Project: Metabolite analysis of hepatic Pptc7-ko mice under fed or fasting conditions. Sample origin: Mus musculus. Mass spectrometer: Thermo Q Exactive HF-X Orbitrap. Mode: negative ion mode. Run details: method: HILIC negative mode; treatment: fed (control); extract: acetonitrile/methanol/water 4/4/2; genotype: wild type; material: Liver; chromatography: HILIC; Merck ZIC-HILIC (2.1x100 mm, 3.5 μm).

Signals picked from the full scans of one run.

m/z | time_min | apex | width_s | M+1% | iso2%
401.898 | 1.59 | 9.8e5 | 4 | - | -
583.267 | 1.59 | 9.0e5 | 6 | 33 | -
248.893 | 1.59 | 7.1e5 | 5 | - | -
243.899 | 1.59 | 6.5e5 | 6 | - | -
599.263 | 1.59 | 6.4e5 | 6 | - | -
847.486 | 1.59 | 5.6e5 | 5 | 49 | -
161.913 | 1.60 | 2.5e6 | 5 | - | -
162.939 | 1.60 | 2.3e6 | 7 | - | -
212.908 | 1.60 | 1.9e6 | 6 | - | -
231.943 | 1.60 | 1.9e6 | 5 | - | -
150.920 | 1.60 | 1.1e6 | 7 | - | -
124.983 | 1.60 | 8.6e5 | 5 | - | -
214.907 | 1.60 | 8.6e5 | 6 | - | -
147.962 | 1.60 | 5.9e5 | 10 | - | -
209.948 | 1.60 | 5.7e5 | 5 | - | -
176.923 | 1.61 | 1.1e6 | 7 | - | -
221.874 | 1.61 | 5.3e5 | 7 | - | -
187.887 | 1.61 | 5.2e5 | 9 | - | -
134.894 | 1.62 | 9.2e5 | 9 | - | -
291.067 | 1.63 | 5.5e5 | 15 | - | -
313.086 | 1.67 | 5.4e5 | 8 | - | -
225.967 | 1.69 | 5.6e5 | 10 | - | -
329.030 | 1.70 | 2.8e6 | 9 | 10 | -
151.006 | 1.70 | 2.5e6 | 10 | 6 | -
227.997 | 1.70 | 1.2e6 | 5 | - | -
239.997 | 1.70 | 6.5e5 | 7 | - | -
245.118 | 1.70 | 6.2e5 | 10 | - | -
206.959 | 1.71 | 5.7e5 | 20 | - | -
255.012 | 1.73 | 6.1e5 | 38 | - | -
214.144 | 1.73 | 1.1e6 | 7 | - | -
84.950 | 1.74 | 3.0e6 | 29 | - | -
407.280 | 1.74 | 7.0e5 | 11 | 26 | -
286.041 | 1.75 | 1.2e6 | 89 | - | -
337.039 | 1.76 | 1.9e6 | 6 | 16 | -
241.941 | 1.81 | 7.1e5 | 6 | - | -
157.962 | 1.82 | 1.2e6 | 7 | - | -
80.964 | 1.82 | 1.2e6 | 10 | - | -
79.956 | 1.82 | 8.1e5 | 15 | - | -
72.992 | 1.83 | 2.0e6 | 12 | - | -
100.003 | 1.84 | 6.5e5 | 10 | - | -
367.085 | 1.85 | 5.1e5 | 7 | - | -
133.050 | 1.88 | 6.1e5 | 14 | - | -
220.976 | 1.89 | 5.3e5 | 7 | - | -
204.981 | 1.90 | 5.7e5 | 6 | - | -
399.202 | 1.90 | 5.4e5 | 14 | - | -
596.288 | 1.92 | 2.4e6 | 16 | - | -
188.071 | 1.92 | 5.6e5 | 4 | - | -
131.070 | 1.93 | 4.0e6 | 16 | 8 | -
180.033 | 1.93 | 1.9e6 | 11 | - | -
143.070 | 1.93 | 1.3e6 | 6 | - | -
165.055 | 1.93 | 1.0e6 | 15 | - | -
145.050 | 1.93 | 5.8e5 | 18 | - | -
131.034 | 1.94 | 2.6e6 | 18 | - | -
513.526 | 1.94 | 9.6e5 | 8 | 28 | -
515.031 | 1.95 | 7.9e5 | 8 | - | -
619.289 | 1.98 | 2.1e6 | 40 | - | -
244.137 | 1.98 | 1.3e6 | 13 | - | -
597.289 | 1.98 | 6.7e5 | 13 | - | -
209.045 | 1.98 | 5.6e5 | 32 | - | -
151.039 | 1.98 | 5.2e5 | 13 | - | -
151.060 | 2.00 | 1.8e6 | 14 | - | -
487.306 | 2.00 | 1.0e6 | 7 | 33 | -
207.050 | 2.00 | 6.4e5 | 14 | - | -
385.223 | 2.02 | 4.7e6 | 11 | 24 | -
371.207 | 2.02 | 1.9e6 | 12 | 24 | -
883.534 | 2.02 | 7.0e5 | 18 | - | -
501.322 | 2.03 | 8.3e5 | 12 | 39 | -
80.916 | 2.04 | 5.1e5 | 19 | - | -
137.986 | 2.05 | 1.9e6 | 22 | - | -
103.003 | 2.05 | 1.0e6 | 9 | - | -
171.102 | 2.06 | 2.8e6 | 9 | 8 | -
197.042 | 2.06 | 2.3e6 | 20 | - | -
75.008 | 2.06 | 1.5e6 | 12 | - | -
555.272 | 2.06 | 1.5e6 | 10 | 34 | -
150.001 | 2.06 | 7.2e5 | 11 | - | -
261.134 | 2.07 | 8.3e5 | 7 | - | -
200.129 | 2.09 | 6.0e5 | 8 | - | -
857.518 | 2.09 | 2.1e6 | 18 | 46 | -
349.202 | 2.09 | 1.8e6 | 19 | 23 | -
811.533 | 2.09 | 1.2e6 | 36 | - | -
503.268 | 2.09 | 1.0e6 | 8 | 44 | -
238.144 | 2.09 | 9.3e5 | 16 | - | -
833.518 | 2.09 | 8.4e5 | 13 | - | -
530.279 | 2.09 | 8.0e5 | 28 | - | -
188.034 | 2.09 | 7.3e5 | 14 | - | -
620.292 | 2.09 | 7.0e5 | 39 | - | -
94.980 | 2.10 | 3.8e6 | 38 | - | -
407.280 | 2.10 | 2.1e6 | 8 | 25 | -
405.264 | 2.12 | 2.4e6 | 8 | 30 | -
384.152 | 2.12 | 5.2e5 | 13 | - | -
471.311 | 2.14 | 3.0e6 | 8 | 32 | -
118.058 | 2.14 | 1.6e6 | 16 | - | -
152.001 | 2.14 | 5.7e5 | 18 | - | -
227.148 | 2.15 | 5.2e5 | 15 | - | -
240.160 | 2.16 | 7.1e5 | 16 | - | -
347.134 | 2.16 | 1.4e6 | 21 | - | -
149.027 | 2.16 | 8.5e5 | 16 | - | -
281.089 | 2.16 | 6.2e5 | 13 | - | -
87.008 | 2.17 | 3.5e6 | 11 | - | -
226.144 | 2.17 | 3.2e6 | 15 | - | -
134.894 | 2.17 | 1.0e6 | 9 | - | -
431.228 | 2.17 | 5.6e5 | 25 | - | -
313.898 | 2.18 | 6.4e5 | 16 | - | -
274.880 | 2.19 | 9.4e5 | 18 | - | -
470.828 | 2.19 | 7.1e5 | 18 | - | -
412.825 | 2.19 | 5.1e5 | 19 | - | -
393.265 | 2.19 | 5.1e5 | 7 | - | -
117.928 | 2.20 | 1.7e6 | 23 | - | -
199.170 | 2.21 | 1.0e6 | 15 | - | -
406.029 | 2.21 | 7.3e5 | 11 | - | -
856.510 | 2.21 | 5.3e5 | 29 | - | -
714.508 | 2.22 | 5.3e6 | 20 | 46 | 15
790.539 | 2.22 | 4.1e6 | 43 | - | -
740.522 | 2.22 | 3.4e6 | 20 | 39 | -
256.236 | 2.22 | 3.4e6 | 28 | 9 | -
742.539 | 2.22 | 2.5e6 | 18 | 48 | 16
599.320 | 2.22 | 2.5e6 | 14 | 33 | -
293.945 | 2.22 | 1.8e6 | 16 | - | -
405.035 | 2.22 | 1.8e6 | 11 | - | -
315.174 | 2.22 | 1.6e6 | 21 | 16 | -
361.202 | 2.22 | 1.4e6 | 10 | - | -
294.942 | 2.22 | 1.3e6 | 15 | - | -
104.016 | 2.22 | 1.1e6 | 10 | - | -
352.857 | 2.22 | 1.0e6 | 15 | - | -
387.202 | 2.22 | 9.1e5 | 22 | - | -
379.212 | 2.22 | 8.9e5 | 19 | - | -
792.549 | 2.22 | 8.2e5 | 42 | 33 | -
571.289 | 2.22 | 7.6e5 | 10 | - | -
250.986 | 2.22 | 6.9e5 | 9 | - | -
663.339 | 2.22 | 6.8e5 | 15 | 39 | -
649.359 | 2.22 | 6.7e5 | 12 | 46 | -
712.492 | 2.22 | 6.7e5 | 19 | 55 | -
268.155 | 2.22 | 6.6e5 | 13 | - | -
202.108 | 2.22 | 5.8e5 | 26 | - | -
550.360 | 2.22 | 5.4e5 | 24 | - | -
621.401 | 2.22 | 5.1e5 | 21 | - | -
129.018 | 2.23 | 5.2e6 | 47 | 7 | -
173.008 | 2.23 | 4.8e6 | 49 | - | -
112.987 | 2.23 | 3.2e6 | 45 | 9 | -
84.950 | 2.23 | 3.1e6 | 173 | - | -
723.479 | 2.23 | 2.0e6 | 7 | 94 | -
145.013 | 2.23 | 2.0e6 | 46 | - | -
71.013 | 2.23 | 2.0e6 | 34 | - | -
305.000 | 2.23 | 1.9e6 | 11 | - | -
196.064 | 2.23 | 1.9e6 | 15 | - | -
204.066 | 2.23 | 1.7e6 | 14 | - | -
275.930 | 2.23 | 1.3e6 | 7 | - | -
242.139 | 2.23 | 1.1e6 | 9 | - | -
379.252 | 2.23 | 1.1e6 | 13 | 22 | -
85.028 | 2.23 | 1.1e6 | 30 | - | -
201.113 | 2.23 | 1.1e6 | 8 | - | -
647.344 | 2.23 | 9.1e5 | 19 | 49 | -
241.012 | 2.23 | 8.7e5 | 11 | - | -
737.495 | 2.23 | 6.9e5 | 11 | - | -
279.233 | 2.23 | 6.5e5 | 27 | - | -
175.024 | 2.23 | 5.9e5 | 18 | - | -
259.022 | 2.23 | 5.7e5 | 12 | - | -
228.124 | 2.23 | 5.4e5 | 10 | - | -
227.022 | 2.24 | 5.3e6 | 9 | - | -
142.998 | 2.24 | 4.9e6 | 45 | 6 | -
312.898 | 2.24 | 4.7e6 | 15 | - | -
111.008 | 2.24 | 3.0e6 | 37 | - | -
206.082 | 2.24 | 2.7e6 | 22 | 17 | -
351.220 | 2.24 | 1.9e6 | 12 | - | -
158.081 | 2.24 | 1.8e6 | 20 | - | -
190.054 | 2.24 | 1.0e6 | 6 | - | -
192.066 | 2.24 | 1.0e6 | 10 | - | -
139.006 | 2.24 | 8.9e5 | 7 | - | -
113.023 | 2.24 | 8.6e5 | 30 | - | -
83.013 | 2.24 | 6.3e5 | 22 | - | -
188.985 | 2.24 | 6.2e5 | 17 | - | -
146.974 | 2.24 | 5.6e5 | 8 | - | -
295.887 | 2.24 | 5.5e5 | 13 | - | -
117.018 | 2.24 | 5.1e5 | 18 | - | -
398.131 | 2.25 | 4.8e6 | 23 | 18 | -
294.888 | 2.25 | 3.5e6 | 15 | - | -
482.011 | 2.25 | 2.9e6 | 7 | 26 | 13
326.056 | 2.25 | 1.9e6 | 8 | - | -
440.105 | 2.25 | 1.8e6 | 18 | - | -
281.248 | 2.25 | 1.7e6 | 31 | - | -
186.113 | 2.25 | 1.6e6 | 7 | - | -
101.060 | 2.25 | 1.5e6 | 12 | - | -
533.186 | 2.25 | 1.4e6 | 16 | - | -
137.035 | 2.25 | 1.2e6 | 14 | - | -
430.835 | 2.25 | 1.1e6 | 15 | - | -
572.805 | 2.25 | 1.1e6 | 17 | 36 | -
130.086 | 2.25 | 1.0e6 | 17 | - | -
157.122 | 2.25 | 1.0e6 | 9 | - | -
178.050 | 2.25 | 9.4e5 | 15 | - | -
145.086 | 2.25 | 8.2e5 | 8 | - | -
170.081 | 2.25 | 8.0e5 | 8 | - | -
328.964 | 2.25 | 7.3e5 | 9 | - | -
208.072 | 2.25 | 7.2e5 | 23 | - | -
452.817 | 2.25 | 7.0e5 | 22 | - | -
232.694 | 2.25 | 6.9e5 | 10 | - | -
464.000 | 2.25 | 6.8e5 | 7 | - | -
541.977 | 2.25 | 6.2e5 | 6 | - | -
143.107 | 2.25 | 6.2e5 | 13 | - | -
313.119 | 2.25 | 5.8e5 | 5 | - | -
127.075 | 2.25 | 5.6e5 | 11 | - | -
524.278 | 2.25 | 5.2e5 | 12 | - | -
154.876 | 2.25 | 5.2e5 | 17 | - | -
119.975 | 2.26 | 2.1e6 | 157 | - | -
85.003 | 2.26 | 1.9e6 | 69 | - | -
115.039 | 2.26 | 1.2e6 | 4 | - | -
229.035 | 2.26 | 8.2e5 | 15 | - | -
83.024 | 2.26 | 8.0e5 | 21 | - | -
216.015 | 2.26 | 6.6e5 | 30 | - | -
174.961 | 2.26 | 6.3e5 | 21 | - | -
185.012 | 2.27 | 1.0e6 | 28 | - | -
274.166 | 2.27 | 5.1e5 | 4 | - | -
494.828 | 2.27 | 1.3e6 | 22 | - | -
512.838 | 2.27 | 1.1e6 | 23 | - | -
370.923 | 2.28 | 5.1e5 | 18 | - | -
310.956 | 2.29 | 9.7e5 | 27 | - | -
122.975 | 2.30 | 3.5e6 | 12 | - | -
375.894 | 2.30 | 8.1e5 | 20 | - | -
396.876 | 2.30 | 5.1e5 | 26 | - | -
133.946 | 2.31 | 7.6e5 | 14 | - | -
414.887 | 2.32 | 1.2e6 | 30 | - | -
513.527 | 2.32 | 8.8e5 | 9 | 34 | -
374.894 | 2.33 | 3.9e6 | 19 | - | -
392.905 | 2.33 | 1.4e6 | 25 | - | -
267.093 | 2.33 | 1.2e6 | 22 | - | -
97.003 | 2.33 | 1.1e6 | 15 | - | -
392.851 | 2.33 | 9.0e5 | 20 | - | -
515.031 | 2.33 | 7.5e5 | 9 | - | -
134.146 | 2.33 | 7.0e5 | 14 | - | -
233.978 | 2.33 | 6.1e5 | 19 | - | -
215.042 | 2.33 | 5.9e5 | 13 | - | -
232.979 | 2.34 | 5.3e6 | 22 | - | -
434.861 | 2.34 | 4.8e6 | 34 | 25 | 17
173.957 | 2.34 | 3.7e6 | 24 | - | -
309.095 | 2.34 | 3.3e6 | 23 | - | -
332.884 | 2.34 | 1.4e6 | 17 | 20 | -
314.873 | 2.34 | 1.4e6 | 25 | - | -
315.927 | 2.34 | 1.2e6 | 16 | - | -
183.015 | 2.34 | 1.1e6 | 13 | - | -
172.036 | 2.34 | 9.2e5 | 14 | - | -
148.906 | 2.34 | 7.5e5 | 13 | - | -
594.788 | 2.34 | 5.1e5 | 21 | - | -
254.961 | 2.34 | 2.8e6 | 18 | - | -
474.853 | 2.34 | 1.1e6 | 19 | 28 | -
336.909 | 2.34 | 1.0e6 | 19 | 16 | -
295.041 | 2.34 | 9.5e5 | 21 | - | -
155.946 | 2.34 | 7.0e5 | 22 | - | -
516.810 | 2.34 | 6.7e5 | 12 | - | -
376.891 | 2.34 | 5.9e5 | 20 | - | -
328.116 | 2.34 | 5.7e5 | 21 | - | -
330.901 | 2.34 | 5.3e5 | 15 | - | -
140.009 | 2.35 | 4.1e6 | 12 | - | -
135.970 | 2.35 | 2.6e6 | 22 | - | -
174.954 | 2.35 | 2.5e6 | 25 | - | -
146.907 | 2.35 | 1.7e6 | 16 | - | -
135.043 | 2.35 | 1.3e6 | 22 | - | -
142.014 | 2.35 | 1.1e6 | 28 | - | -
254.906 | 2.35 | 9.5e5 | 57 | - | -
112.014 | 2.35 | 8.6e5 | 24 | - | -
396.931 | 2.35 | 8.5e5 | 12 | - | -
156.943 | 2.35 | 5.5e5 | 22 | - | -
135.050 | 2.36 | 4.0e6 | 22 | - | -
195.087 | 2.38 | 5.4e5 | 22 | - | -
167.979 | 2.39 | 8.2e5 | 12 | - | -
210.025 | 2.41 | 9.3e5 | 12 | - | -
522.330 | 2.41 | 6.7e5 | 25 | - | -
114.935 | 2.43 | 5.1e6 | 3 | - | -
596.288 | 2.44 | 3.1e6 | 17 | 29 | 9
226.144 | 2.44 | 2.1e6 | 9 | - | -
107.035 | 2.44 | 9.5e5 | 22 | - | -
599.262 | 2.44 | 8.9e5 | 10 | - | -
183.006 | 2.44 | 7.0e5 | 12 | - | -
499.307 | 2.44 | 6.0e5 | 21 | - | -
91.029 | 2.45 | 9.3e5 | 61 | - | -
127.896 | 2.49 | 5.1e5 | 30 | - | -
213.037 | 2.52 | 3.1e6 | 13 | 8 | -
129.018 | 2.52 | 1.7e6 | 32 | - | -
386.949 | 2.52 | 5.8e5 | 12 | - | -
237.033 | 2.52 | 5.3e5 | 20 | - | -
370.100 | 2.53 | 1.7e6 | 9 | - | -
384.152 | 2.53 | 7.5e5 | 10 | - | -
132.867 | 2.53 | 6.8e5 | 45 | - | -
255.047 | 2.53 | 6.0e5 | 34 | - | -
208.934 | 2.59 | 1.8e6 | 25 | - | -
119.946 | 2.59 | 1.0e6 | 26 | - | -
123.901 | 2.60 | 2.6e6 | 47 | - | -
125.899 | 2.60 | 1.1e6 | 36 | - | -
112.998 | 2.60 | 9.2e5 | 11 | - | -
210.931 | 2.60 | 7.4e5 | 18 | - | -
116.971 | 2.62 | 6.5e5 | 26 | - | -
361.202 | 2.63 | 6.0e5 | 16 | 25 | -
146.849 | 2.65 | 5.5e5 | 8 | - | -
202.033 | 2.65 | 5.4e5 | 17 | - | -
186.113 | 2.69 | 1.1e6 | 10 | - | -
163.017 | 2.72 | 3.3e6 | 20 | - | -
136.006 | 2.73 | 1.9e6 | 19 | - | -
555.273 | 2.73 | 1.2e6 | 23 | 34 | -
629.333 | 2.73 | 5.7e5 | 25 | 45 | -
114.935 | 2.74 | 4.5e6 | 2 | - | -
124.001 | 2.74 | 1.9e6 | 112 | - | -
358.917 | 2.74 | 5.9e5 | 22 | - | -
91.029 | 2.75 | 8.4e5 | 8 | - | -
122.021 | 2.77 | 7.6e5 | 24 | - | -
114.935 | 2.81 | 4.4e6 | 4 | - | -
185.006 | 2.81 | 9.0e5 | 24 | - | -
113.021 | 2.83 | 7.0e5 | 25 | - | -
122.975 | 2.85 | 5.1e6 | 63 | - | -
135.970 | 2.85 | 2.6e6 | 31 | - | -
594.272 | 2.85 | 8.9e5 | 31 | 33 | -
276.969 | 2.86 | 2.0e6 | 23 | - | -
467.226 | 2.94 | 5.5e5 | 32 | - | -
157.012 | 2.96 | 1.4e6 | 15 | - | -
135.970 | 3.01 | 2.3e6 | 5 | - | -
93.008 | 3.01 | 1.3e6 | 136 | - | -
347.073 | 3.02 | 4.3e6 | 13 | 14 | 3
91.029 | 3.02 | 9.3e5 | 3 | - | -
331.140 | 3.07 | 5.1e5 | 36 | - | -
201.113 | 3.08 | 6.1e5 | 19 | - | -
91.029 | 3.12 | 9.2e5 | 40 | - | -
372.211 | 3.13 | 2.1e6 | 33 | - | -
96.019 | 3.13 | 5.1e5 | 19 | - | -
135.970 | 3.14 | 2.4e6 | 10 | - | -
175.024 | 3.14 | 8.0e5 | 20 | - | -
134.929 | 3.16 | 9.2e5 | 14 | - | -
135.131 | 3.16 | 5.8e5 | 6 | - | -
171.052 | 3.17 | 6.0e5 | 21 | - | -
136.027 | 3.18 | 1.2e6 | 21 | - | -
293.052 | 3.19 | 1.1e6 | 20 | - | -
379.101 | 3.21 | 3.4e6 | 15 | 15 | -
217.034 | 3.21 | 2.2e6 | 24 | - | -
85.003 | 3.21 | 1.9e6 | 28 | - | -
220.008 | 3.21 | 1.7e6 | 24 | - | -
401.082 | 3.21 | 9.4e5 | 14 | - | -
299.037 | 3.21 | 5.7e5 | 25 | - | -
92.024 | 3.23 | 2.3e6 | 24 | - | -
115.039 | 3.23 | 1.6e6 | 17 | - | -
245.029 | 3.23 | 6.7e5 | 13 | - | -
140.034 | 3.26 | 7.8e5 | 22 | - | -
85.003 | 3.27 | 1.9e6 | 13 | - | -
82.029 | 3.27 | 8.8e5 | 28 | - | -
86.955 | 3.28 | 1.2e6 | 12 | - | -
332.082 | 3.28 | 1.2e6 | 12 | - | -
242.817 | 3.28 | 6.3e5 | 9 | - | -
308.062 | 3.28 | 5.9e5 | 25 | - | -
122.024 | 3.30 | 5.1e5 | 27 | - | -
279.039 | 3.32 | 2.1e6 | 31 | - | -
110.024 | 3.33 | 3.2e6 | 21 | 7 | -
111.019 | 3.33 | 2.5e6 | 30 | - | -
116.024 | 3.33 | 1.5e6 | 187 | - | -
208.028 | 3.33 | 7.7e5 | 29 | - | -
325.065 | 3.34 | 5.1e6 | 21 | 12 | -
303.083 | 3.34 | 4.6e6 | 21 | 11 | -
381.006 | 3.34 | 3.8e6 | 17 | 17 | 6
487.132 | 3.34 | 1.5e6 | 10 | 21 | -
200.056 | 3.34 | 1.3e6 | 22 | 11 | -
152.034 | 3.34 | 9.2e5 | 21 | - | -
333.094 | 3.34 | 7.8e5 | 15 | - | -
303.029 | 3.34 | 6.9e5 | 20 | - | -
281.036 | 3.34 | 6.8e5 | 31 | - | -
87.061 | 3.34 | 5.3e5 | 16 | - | -
407.068 | 3.34 | 5.3e5 | 22 | - | -
347.047 | 3.34 | 5.2e5 | 20 | - | -
509.113 | 3.35 | 6.5e5 | 8 | - | -
353.060 | 3.35 | 6.4e5 | 9 | - | -
245.077 | 3.38 | 1.8e6 | 16 | 13 | -
253.093 | 3.38 | 5.4e5 | 14 | - | -
179.996 | 3.45 | 5.9e5 | 28 | - | -
87.060 | 3.47 | 7.9e5 | 18 | - | -
146.849 | 3.47 | 6.2e5 | 7 | - | -
169.011 | 3.48 | 2.8e6 | 31 | 7 | -
171.986 | 3.48 | 2.3e6 | 29 | 6 | -
113.023 | 3.48 | 5.4e5 | 25 | - | -
122.975 | 3.51 | 2.1e6 | 25 | - | -
112.051 | 3.52 | 2.0e6 | 24 | - | -
255.089 | 3.52 | 5.8e5 | 19 | - | -
197.006 | 3.53 | 6.7e5 | 23 | - | -
197.042 | 3.54 | 5.1e5 | 28 | - | -
209.066 | 3.55 | 6.0e5 | 21 | - | -
115.039 | 3.56 | 2.7e6 | 20 | 6 | -
260.974 | 3.57 | 1.3e6 | 30 | - | -
313.931 | 3.57 | 7.9e5 | 84 | - | -
135.970 | 3.58 | 2.5e6 | 89 | - | -
149.045 | 3.58 | 6.9e5 | 22 | - | -
164.057 | 3.59 | 7.9e5 | 21 | - | -
631.349 | 3.59 | 6.0e5 | 34 | - | -
244.897 | 3.61 | 7.0e5 | 34 | - | -
516.288 | 3.62 | 1.1e6 | 13 | - | -
215.023 | 3.64 | 5.6e5 | 19 | - | -
222.026 | 3.66 | 3.4e6 | 43 | - | -
91.029 | 3.74 | 8.9e5 | 4 | - | -
140.985 | 3.77 | 4.5e6 | 6 | - | -
516.282 | 3.77 | 1.0e6 | 8 | - | -
85.003 | 3.78 | 1.7e6 | 5 | - | -
117.055 | 3.78 | 1.5e6 | 9 | - | -
214.021 | 3.82 | 3.4e6 | 27 | - | -
123.901 | 3.82 | 1.1e6 | 13 | - | -
152.023 | 3.84 | 2.1e6 | 26 | - | -
108.019 | 3.84 | 1.6e6 | 8 | - | -
151.058 | 3.85 | 7.3e5 | 14 | - | -
196.028 | 3.85 | 5.2e5 | 32 | - | -
85.003 | 3.87 | 1.6e6 | 3 | - | -
